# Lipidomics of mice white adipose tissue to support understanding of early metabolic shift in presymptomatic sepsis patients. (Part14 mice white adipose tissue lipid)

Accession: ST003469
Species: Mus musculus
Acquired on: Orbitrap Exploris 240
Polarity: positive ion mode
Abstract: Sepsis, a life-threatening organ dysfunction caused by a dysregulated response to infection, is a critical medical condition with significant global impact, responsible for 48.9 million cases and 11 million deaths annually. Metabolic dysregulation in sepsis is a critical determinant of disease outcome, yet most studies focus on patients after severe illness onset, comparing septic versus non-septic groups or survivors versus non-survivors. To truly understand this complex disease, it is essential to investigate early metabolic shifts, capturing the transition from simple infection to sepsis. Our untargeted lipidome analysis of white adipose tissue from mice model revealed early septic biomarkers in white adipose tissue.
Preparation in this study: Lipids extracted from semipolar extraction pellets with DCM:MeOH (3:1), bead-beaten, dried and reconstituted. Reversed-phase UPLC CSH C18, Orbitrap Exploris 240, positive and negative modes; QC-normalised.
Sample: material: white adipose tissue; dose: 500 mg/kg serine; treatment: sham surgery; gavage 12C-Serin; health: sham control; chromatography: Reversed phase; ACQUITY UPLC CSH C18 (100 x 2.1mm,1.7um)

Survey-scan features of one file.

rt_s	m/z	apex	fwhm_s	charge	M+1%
33	241.215	2.0e6	3	2	27
33	243.183	2.6e7	3	2	27
33	384.772	1.8e7	3	2	45
33	485.358	1.5e7	3	1	31
33	768.536	2.2e6	3	1	44
34	202.180	4.3e7	3	-	-
34	302.196	3.0e6	3	1	14
35	316.212	6.7e7	3	1	18
35	388.254	2.0e6	2	-	-
35	432.280	1.8e6	2	1	18
35	599.390	2.0e7	3	-	-
35	300.217	6.0e6	2	-	-
37	221.111	1.9e8	3	1	11
37	238.099	4.3e9	7	1	15
37	207.057	2.3e8	6	1	14
37	220.089	1.6e8	7	1	13
38	202.078	6.2e7	7	-	-
38	203.086	1.5e7	5	-	-
38	240.080	9.5e6	5	-	-
39	430.244	9.6e6	6	-	-
39	241.094	5.3e6	7	-	-
39	209.048	2.7e6	6	-	-
40	203.080	7.2e6	7	-	-
40	713.422	5.4e6	5	-	-
40	227.453	3.2e6	6	-	-
44	205.079	2.7e7	3	1	11
44	613.351	5.5e6	4	1	37
44	267.001	3.5e6	3	-	-
44	272.060	2.3e6	5	-	-
44	652.304	1.9e8	4	1	40
44	449.348	1.4e7	4	1	31
44	376.259	6.3e6	3	-	-
44	393.286	6.2e6	3	-	-
45	415.211	8.9e8	4	1	26
45	488.301	4.0e8	4	1	31
45	432.238	2.6e8	4	1	26
45	460.269	2.6e8	4	1	29
45	846.442	5.0e7	3	1	54
45	458.254	3.0e7	3	1	23
45	281.138	2.8e7	3	1	15
